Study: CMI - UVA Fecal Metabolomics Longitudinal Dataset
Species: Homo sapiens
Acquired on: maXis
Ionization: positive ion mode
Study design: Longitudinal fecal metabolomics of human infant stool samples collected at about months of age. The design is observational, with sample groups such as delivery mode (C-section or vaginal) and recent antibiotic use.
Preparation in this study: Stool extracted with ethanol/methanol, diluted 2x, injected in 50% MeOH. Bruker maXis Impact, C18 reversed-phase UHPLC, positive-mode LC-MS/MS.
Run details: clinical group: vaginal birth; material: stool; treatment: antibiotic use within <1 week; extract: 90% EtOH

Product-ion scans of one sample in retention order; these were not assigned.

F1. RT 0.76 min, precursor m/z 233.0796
84.9604;0.26|86.0955;0.09|100.9708;0.06|105.0313;0.07|144.9597;0.05|145.0219;0.08|146.9942;0.05|157.9949;0.06|162.9681;0.05|163.0270;0.08|190.9664;0.05|193.0022;0.12|218.0670;0.05|233.0790;1.00

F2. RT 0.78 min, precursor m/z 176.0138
84.9600;0.34|88.9533;0.10|102.9710;0.10|118.9997;0.10|128.9859;0.28|129.0503;0.11|130.9813;0.11|134.0574;0.10|147.0541;0.10|148.0172;0.15|148.9975;0.11|150.9936;0.10|153.0302;0.13|176.0138;1.00

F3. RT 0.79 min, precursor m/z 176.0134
84.9611;0.31|85.9722;0.16|98.9808;0.15|112.9690;0.13|113.0997;0.14|114.9857;0.16|119.0055;0.12|130.0185;0.11|131.0015;0.15|143.0740;0.15|154.9395;0.13|159.0861;0.12|165.0063;0.11|176.0158;1.00

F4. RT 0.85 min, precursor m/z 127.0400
80.0473;0.11|84.9595;1.00|86.0603;0.11|86.9539;0.08|99.0363;0.10|102.9714;0.11|109.0206;0.10|109.0646;0.12|110.0311;0.07|116.0001;0.08|127.0365;0.60

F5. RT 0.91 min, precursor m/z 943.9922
120.0546;0.08|190.9301;0.06|261.0017;0.06|275.0742;0.06|338.9400;0.07|372.3901;0.09|471.5525;0.06|509.4408;0.06|511.1550;0.08|657.2322;0.10|694.9563;0.07|768.0183;0.08|823.2761;0.06|943.9899;1.00

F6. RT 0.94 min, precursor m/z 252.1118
84.0839;0.06|84.9592;0.19|107.0506;0.11|127.0493;0.08|128.0464;0.24|136.0626;1.00|145.0191;0.09|148.0753;0.13|151.0905;0.06|182.0818;0.09|197.9660;0.09|206.1247;0.08|213.1107;0.06|215.9696;0.10

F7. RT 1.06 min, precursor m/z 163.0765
84.9600;0.73|98.9894;0.12|102.9711;0.07|103.0400;0.08|103.0527;0.16|105.0331;1.00|118.9402;0.09|120.0803;0.52|125.9854;0.13|136.0777;0.11|136.9547;0.11|146.9964;0.10|161.0104;0.07|163.0787;0.52

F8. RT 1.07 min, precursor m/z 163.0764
75.0258;0.12|77.0384;0.18|84.9590;0.83|89.1096;0.11|95.0467;0.14|102.9776;0.16|103.0412;0.23|105.0328;1.00|111.0424;0.12|120.0835;0.67|126.9986;0.11|127.0722;0.12|145.0195;0.22|163.0776;0.65

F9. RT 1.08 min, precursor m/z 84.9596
84.0444;0.14|84.0674;0.06|84.0827;0.27|84.9591;1.00

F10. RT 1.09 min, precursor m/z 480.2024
107.0517;0.04|120.0814;0.84|121.0830;0.15|142.0864;0.04|166.0869;1.00|167.0908;0.21|190.9776;0.04|226.0373;0.08|261.1153;0.07|267.0552;0.04|300.2139;0.04|305.9961;0.05|337.1176;0.05|378.2181;0.05

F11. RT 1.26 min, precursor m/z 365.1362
108.0458;0.08|141.0014;0.08|144.0748;0.11|155.9814;0.09|156.0798;0.07|188.0733;0.09|205.0934;0.13|217.0337;0.10|230.1369;0.08|247.1125;0.08|250.0180;0.08|271.1024;0.10|311.1587;0.10|365.1383;1.00

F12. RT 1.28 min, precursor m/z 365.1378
86.0967;0.09|126.0112;0.13|137.1080;0.09|162.0789;0.08|166.1323;0.10|169.0123;0.08|174.9727;0.09|201.1277;0.08|243.0983;0.11|281.1571;0.11|305.9861;0.11|329.1703;0.13|349.1402;0.10|365.1353;1.00

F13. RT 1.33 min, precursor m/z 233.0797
84.9576;0.04|110.0599;0.37|132.1049;0.06|152.0722;1.00|153.0762;0.06|187.1428;0.07|215.1405;0.05|233.0793;0.32

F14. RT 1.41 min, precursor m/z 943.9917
196.0346;0.10|234.0762;0.10|254.0429;0.18|275.9883;0.16|307.9289;0.10|339.0803;0.20|379.0346;0.14|385.8715;0.09|570.9742;0.16|617.1033;0.11|632.5927;0.12|655.4676;0.12|690.1886;0.12|943.9940;1.00

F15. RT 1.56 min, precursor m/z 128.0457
79.0523;0.08|82.0643;0.09|83.0489;0.19|84.0808;0.07|84.9579;0.07|86.0577;0.10|88.9508;0.06|102.9691;0.07|109.0298;0.16|110.0618;0.07|111.0439;0.09|114.0457;0.11|124.0265;0.08|128.0467;1.00

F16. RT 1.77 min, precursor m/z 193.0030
84.9592;1.00|102.9687;0.31|118.9358;0.18|118.9967;0.18|120.0457;0.20|135.0461;0.47|137.9983;0.23|142.0388;0.16|146.9956;0.26|147.0323;0.21|148.9883;0.20|164.9858;0.31|166.1235;0.23|193.0022;0.25

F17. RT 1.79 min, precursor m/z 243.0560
86.0227;0.10|86.0940;0.04|99.0028;0.05|125.0018;0.12|126.0135;1.00|127.0127;0.07|127.0509;0.04|132.1026;0.04|140.9975;0.03|144.0257;0.13|145.0238;0.04|156.0231;0.05|225.0494;0.04|243.0579;0.52

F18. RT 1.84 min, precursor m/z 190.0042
84.9609;1.00|87.9929;0.10|88.0396;0.12|95.0490;0.14|100.9709;0.12|120.9818;0.10|131.0381;0.19|143.0783;0.22|145.0187;0.16|146.0218;0.11|170.9815;0.18|177.0011;0.11|180.9812;0.20|181.9469;0.13

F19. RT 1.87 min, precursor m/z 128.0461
75.9450;0.08|82.0554;0.08|83.0115;0.09|83.0496;0.08|88.9539;0.08|97.9898;0.08|99.0813;0.08|109.0308;0.08|109.0645;0.07|111.0270;0.08|111.0425;0.08|114.0481;0.09|122.0157;0.11|128.0451;1.00

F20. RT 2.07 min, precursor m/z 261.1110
98.9994;0.42|108.0516;0.27|126.0145;1.00|126.9987;0.28|137.9917;0.25|140.1136;0.25|144.0237;0.23|145.0737;0.30|151.0224;0.27|156.0949;0.30|174.0526;0.26|182.0824;0.61|187.0020;0.23|244.0578;0.28

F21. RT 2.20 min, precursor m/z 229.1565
81.0352;0.06|105.0331;0.25|123.0809;0.05|140.9841;0.05|149.0607;1.00|150.0656;0.06|167.0773;0.09|171.1079;0.08|179.0046;0.05|195.9174;0.05|201.0290;0.05|211.0913;0.06|212.0959;0.05|229.1550;0.14

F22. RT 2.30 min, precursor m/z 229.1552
81.0712;0.05|84.9591;0.06|93.0189;0.04|105.0332;0.38|149.0615;1.00|154.9399;0.04|160.9877;0.04|165.0031;0.04|169.0514;0.04|177.0420;0.04|204.9808;0.06|209.0681;0.04|211.0967;0.04|229.1530;0.20

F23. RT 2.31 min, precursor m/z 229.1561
84.9597;0.16|100.9674;0.09|105.0344;0.38|126.0181;0.13|137.0236;0.09|143.0015;0.16|144.9605;0.10|149.0604;1.00|160.9875;0.09|161.0127;0.16|165.0359;0.08|174.0022;0.09|201.0082;0.08|229.1568;0.37

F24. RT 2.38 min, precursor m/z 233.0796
84.9596;0.17|90.9482;0.04|123.0317;0.04|144.0005;0.04|144.9603;0.05|145.0195;0.04|159.0903;0.04|160.9878;0.04|164.9852;0.04|174.9959;0.06|190.9588;0.05|193.0025;0.14|208.9838;0.04|233.0797;1.00

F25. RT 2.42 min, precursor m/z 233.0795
84.9628;0.14|87.0957;0.11|105.0343;0.09|119.0023;0.04|144.0023;0.06|145.0211;0.06|162.9609;0.05|163.0278;0.07|181.0372;0.04|183.0116;0.04|184.0453;0.05|193.0058;0.06|208.9732;0.06|233.0792;1.00

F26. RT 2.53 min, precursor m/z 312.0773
83.0591;0.07|105.0341;0.07|111.0553;1.00|125.0041;0.52|126.0126;0.62|141.0009;0.07|149.0599;0.21|156.0235;0.26|201.0453;0.25|221.0527;0.16|225.0433;0.05|237.0690;0.06|268.0896;0.27|312.0786;0.09

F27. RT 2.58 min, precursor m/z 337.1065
86.0955;0.08|104.0552;0.07|110.0718;0.07|120.0821;0.14|125.0051;0.11|128.1067;0.09|129.1029;0.10|144.0676;0.06|184.0717;0.07|191.1204;0.09|194.0272;0.13|206.0897;0.08|318.1536;0.07|337.1069;1.00

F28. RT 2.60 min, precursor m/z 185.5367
110.0057;0.15|125.0043;0.42|126.0129;1.00|126.9982;0.08|127.0141;0.08|134.0056;0.10|138.0017;0.71|140.9983;0.08|155.0256;0.06|156.0231;0.15|161.0156;0.06|165.9949;0.26|177.0225;0.07|179.0315;0.08

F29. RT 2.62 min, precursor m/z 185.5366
84.9608;0.45|109.0621;0.29|110.0067;0.28|110.0477;0.23|112.1146;0.23|125.0040;1.00|126.0135;0.56|127.0127;0.26|129.1403;0.20|138.0000;0.87|150.0596;0.20|165.9971;0.29|169.0419;0.25|180.0273;0.22

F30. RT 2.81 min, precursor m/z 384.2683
83.0490;1.00|84.0508;0.07|115.0758;0.16|116.0722;0.05|116.1062;0.09|121.1015;0.05|125.0058;0.12|126.0123;0.07|137.0507;0.05|152.0284;0.06|158.1198;0.19|201.0449;0.06|245.0744;0.05|382.2353;0.11

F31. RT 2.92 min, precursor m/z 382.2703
83.0491;1.00|89.0601;0.16|115.0754;0.37|116.0732;0.08|116.1063;0.17|125.0047;0.22|126.0116;0.19|127.0758;0.04|133.0859;0.07|140.9989;0.11|156.0211;0.12|158.1166;0.21|367.2609;0.05|382.2701;0.32

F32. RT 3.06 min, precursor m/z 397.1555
125.0048;0.74|126.0121;1.00|141.0001;0.19|141.0248;0.13|144.0218;0.06|156.0230;0.30|171.9887;0.14|184.0454;0.05|214.0027;0.05|243.0577;0.06|245.0701;0.09|379.1487;0.20|380.1458;0.05|397.1545;0.48

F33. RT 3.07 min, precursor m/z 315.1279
95.0843;0.05|105.0335;0.39|126.0122;0.04|138.0190;0.04|149.0606;1.00|150.0645;0.18|199.0884;0.04|210.0912;0.06|225.1037;0.04|227.1207;0.13|228.1282;0.05|255.1122;0.05|269.1299;0.04|287.1426;0.07

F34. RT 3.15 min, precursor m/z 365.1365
84.0831;0.10|105.0722;0.11|107.0843;0.10|125.0071;0.13|126.0123;0.26|149.0612;0.10|158.1201;0.17|176.1113;0.11|184.1016;0.12|235.1834;0.10|267.1542;0.13|282.1268;0.13|363.2118;0.14|365.1392;1.00

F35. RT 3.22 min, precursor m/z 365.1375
105.0334;0.06|126.0107;0.06|139.1126;0.10|155.1113;0.06|157.0260;0.07|165.0926;0.06|180.1072;0.08|217.1430;0.11|247.0866;0.09|345.2254;0.09|357.1895;0.06|363.1895;0.13|363.2299;0.06|365.1364;1.00

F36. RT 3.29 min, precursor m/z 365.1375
93.0711;0.07|109.0980;0.08|119.0849;0.08|125.0067;0.16|126.0117;0.11|133.1008;0.10|152.0741;0.09|165.0238;0.08|166.0964;0.09|167.0714;0.08|233.0849;0.09|252.1231;0.07|363.2193;0.13|365.1391;1.00

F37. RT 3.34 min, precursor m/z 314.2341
85.0288;0.34|105.0337;0.18|109.1007;0.04|149.0602;1.00|150.0638;0.14|155.1067;0.06|209.1170;0.07|211.0912;0.06|227.1200;0.15|255.1624;0.20|269.1303;0.05|287.1427;0.09|297.1249;0.08|314.2352;0.55

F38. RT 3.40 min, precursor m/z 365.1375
83.0477;0.08|86.0963;0.08|107.0860;0.08|115.0513;0.09|121.1018;0.08|125.0041;0.09|126.0228;0.06|135.0744;0.08|160.0795;0.08|175.1501;0.07|259.1052;0.06|363.1794;0.09|363.2122;0.16|365.1393;1.00

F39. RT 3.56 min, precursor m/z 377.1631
83.0482;0.15|105.0342;0.04|115.0791;0.04|149.0593;0.05|160.9928;0.11|179.0016;0.11|197.0137;0.07|197.0801;0.05|206.0884;0.07|215.0242;0.09|258.1034;1.00|259.1045;0.10|260.0977;0.04|375.2197;0.08

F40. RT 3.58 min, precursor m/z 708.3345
105.0342;0.05|149.0603;1.00|150.0628;0.11|276.0997;0.52|277.1024;0.06|471.1909;0.05

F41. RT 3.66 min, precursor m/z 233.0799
96.0521;0.04|105.0342;0.10|119.0517;0.05|126.0525;0.04|134.0511;0.05|160.9887;0.05|175.1370;0.04|175.1595;0.04|192.1440;0.04|199.1513;0.04|210.0813;0.04|216.0313;0.04|216.1443;0.04|233.0802;1.00

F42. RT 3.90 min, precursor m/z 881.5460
159.1174;0.04|185.1325;0.05|199.1499;0.06|213.1647;0.07|227.1802;0.04|239.1797;0.04|245.1548;0.07|261.1870;0.03|355.2643;1.00|356.2674;0.25|357.2812;0.11|373.2756;0.72|374.2793;0.20|391.2868;0.08

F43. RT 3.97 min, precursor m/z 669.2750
95.0528;0.08|109.0648;0.07|128.0619;0.08|141.0673;0.06|169.1001;0.10|227.1371;0.07|287.1629;0.06|337.1049;0.08|369.1684;0.11|429.1945;0.10|489.2057;0.06|609.2417;0.10|610.2573;0.06|669.2723;1.00

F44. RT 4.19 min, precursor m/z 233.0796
84.0825;0.05|84.9599;0.08|95.0860;0.05|105.0335;0.20|123.0795;0.05|125.0002;0.06|126.0095;0.05|141.0204;0.05|161.1274;0.07|171.0532;0.13|177.0886;0.06|189.1083;0.05|193.0895;0.06|233.0794;1.00

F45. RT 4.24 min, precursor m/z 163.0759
79.0209;0.10|102.9498;0.09|105.0326;1.00|109.1006;0.25|119.0470;0.10|127.0520;0.10|139.9785;0.04|145.1070;0.16|150.1068;0.09|163.0723;0.65

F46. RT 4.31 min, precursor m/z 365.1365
119.0024;0.07|125.0035;0.05|126.0112;0.06|133.0884;0.08|147.1171;0.09|153.0265;0.05|175.0074;0.05|187.0345;0.05|192.0692;0.06|195.0494;0.05|204.1496;0.06|334.1735;0.05|363.1794;0.11|365.1386;1.00

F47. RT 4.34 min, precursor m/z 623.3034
81.0700;0.04|107.0868;0.05|159.1171;0.03|165.0921;0.03|209.0770;0.06|227.1260;0.06|245.9363;0.06|435.2079;0.04|437.2097;0.04|498.2427;0.04|604.2602;0.03|620.3774;0.03|621.3296;0.06|623.3044;1.00

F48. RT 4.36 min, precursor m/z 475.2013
89.0592;0.14|105.0352;0.40|149.0249;0.19|149.0586;0.93|150.0665;0.20|161.0357;0.15|163.0771;0.71|169.1011;0.12|193.0934;0.15|245.1420;0.11|325.2740;0.10|415.1737;0.10|464.2122;0.10|475.2051;1.00

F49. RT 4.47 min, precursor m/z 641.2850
125.0929;0.09|153.0210;0.08|171.0325;0.06|209.0504;0.24|227.0628;0.15|227.1291;0.60|229.1551;0.06|245.0707;0.49|263.0792;0.17|301.0972;0.09|319.1077;0.05|453.1840;0.12|639.3573;0.07|641.2888;1.00

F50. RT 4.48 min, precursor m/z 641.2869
81.0714;0.12|125.0967;0.23|153.1309;0.10|165.0202;0.09|209.0441;0.11|227.0587;0.22|227.1283;0.36|228.1365;0.13|245.0671;0.39|263.0845;0.26|301.0936;0.11|453.1810;0.18|471.2025;0.11|641.2866;1.00

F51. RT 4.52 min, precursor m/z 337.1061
335.2223;0.58|337.1064;1.00

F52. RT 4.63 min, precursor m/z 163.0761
77.0383;0.10|84.9236;0.14|86.9750;0.10|89.9384;0.09|105.0327;0.61|107.9539;0.10|163.0789;1.00

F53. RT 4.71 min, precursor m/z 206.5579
77.0380;0.06|105.0340;1.00|118.0788;0.03|119.0588;0.04|149.0976;0.03|155.9860;0.03|160.9891;0.13|164.9844;0.03|195.0035;0.04|196.9807;0.03|197.0134;0.29|198.0151;0.05

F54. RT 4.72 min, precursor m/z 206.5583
77.0367;0.11|105.0334;1.00|106.0391;0.04|117.0003;0.06|121.1009;0.04|128.9901;0.05|134.0608;0.05|135.9707;0.04|160.9920;0.31|161.9919;0.04|179.0085;0.08|188.0895;0.04|197.0107;0.28|204.0574;0.07

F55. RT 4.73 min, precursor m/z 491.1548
105.0338;0.26|149.0606;0.19|160.9917;0.09|179.0030;0.08|197.0128;0.07|215.0227;0.05|334.0975;1.00|335.1010;0.08|475.1061;0.05

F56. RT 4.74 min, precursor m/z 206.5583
77.0384;0.08|78.0408;0.05|84.9605;0.07|95.0471;0.04|105.0338;1.00|106.0381;0.11|150.9837;0.06|160.9909;0.35|178.1642;0.04|179.0011;0.17|184.0025;0.05|190.1245;0.05|197.0147;0.38|199.0157;0.04

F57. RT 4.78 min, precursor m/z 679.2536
149.0645;0.10|197.0114;0.07|205.0183;0.05|240.1658;0.04|291.1878;0.05|337.1082;0.89|338.1114;0.20|364.2144;0.05|365.1394;1.00|365.2297;0.12|366.1409;0.16|469.0596;0.06|619.2276;0.16|620.2112;0.09

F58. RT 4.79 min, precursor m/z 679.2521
118.0863;0.06|155.0846;0.05|160.9894;0.05|165.0846;0.05|187.0023;0.05|197.0137;0.06|215.0244;0.05|337.1073;0.31|338.1043;0.09|365.1385;1.00|366.1428;0.29|619.2243;0.19|620.2242;0.05|621.2233;0.05

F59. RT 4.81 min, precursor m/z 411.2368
85.0659;0.07|105.0325;0.11|125.0064;0.10|126.0119;0.14|175.1259;0.08|179.1624;0.08|203.0744;0.09|213.1125;0.07|253.1713;0.07|273.1837;0.07|277.1363;0.08|335.1684;0.08|397.2983;0.07|411.2404;1.00

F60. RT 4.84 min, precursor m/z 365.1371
105.0361;0.07|129.1009;0.07|148.0798;0.07|153.1431;0.10|207.1112;0.09|215.0232;0.10|227.0658;0.07|252.1319;0.09|255.0733;0.07|266.0622;0.07|349.2724;0.08|363.2230;0.07|363.2577;0.10|365.1380;1.00
